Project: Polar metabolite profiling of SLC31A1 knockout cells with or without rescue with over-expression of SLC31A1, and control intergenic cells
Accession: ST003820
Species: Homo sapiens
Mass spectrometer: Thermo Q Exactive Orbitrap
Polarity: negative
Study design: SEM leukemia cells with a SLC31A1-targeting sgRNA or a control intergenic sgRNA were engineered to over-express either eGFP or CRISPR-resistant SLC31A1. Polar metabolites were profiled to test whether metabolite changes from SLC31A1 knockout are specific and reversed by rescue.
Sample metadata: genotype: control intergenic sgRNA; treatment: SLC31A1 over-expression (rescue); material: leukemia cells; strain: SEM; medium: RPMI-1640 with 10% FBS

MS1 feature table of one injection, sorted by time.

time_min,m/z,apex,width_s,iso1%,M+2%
7.29,175.062,7.6e5,13,-,-
7.29,133.052,7.3e5,14,-,-
7.29,239.140,7.1e5,3,-,-
7.29,407.003,6.9e5,5,-,-
7.29,172.023,6.8e5,6,-,-
7.29,165.997,6.8e5,6,-,-
7.29,135.986,6.6e5,6,-,-
7.29,156.001,6.4e5,5,-,-
7.29,392.986,6.3e5,4,-,-
7.29,95.025,6.3e5,62,-,-
7.29,147.067,6.2e5,13,-,-
7.29,154.087,5.9e5,43,-,-
7.29,345.002,5.9e5,4,-,-
7.29,149.047,5.8e5,10,-,-
7.29,222.982,5.7e5,5,-,-
7.29,230.981,5.5e5,3,-,-
7.29,184.978,5.1e5,21,-,-
7.31,152.996,2.5e6,13,-,-
7.31,548.969,2.0e6,8,21,-
7.31,115.076,6.0e5,88,-,-
7.31,142.051,5.7e5,18,-,-
7.31,197.977,4.9e5,11,-,-
7.34,80.965,4.0e6,21,-,-
7.34,233.030,2.4e6,3,-,-
7.34,242.028,2.3e6,13,17,-
7.34,155.046,7.2e5,21,-,-
7.34,298.912,7.2e5,6,-,-
7.37,120.070,1.8e6,16,-,-
7.37,224.997,6.3e5,57,-,-
7.39,331.011,5.1e6,3,-,-
7.39,606.053,5.0e6,3,24,11
7.39,276.987,4.1e6,4,-,-
7.39,303.974,3.1e6,3,-,-
7.39,275.979,3.0e6,3,-,-
7.39,410.960,2.8e6,5,-,-
7.39,273.976,2.7e6,3,-,-
7.39,641.944,2.5e6,3,-,-
7.39,261.948,2.5e6,3,21,-
7.39,277.995,2.3e6,3,15,-
7.39,274.000,2.1e6,3,-,-
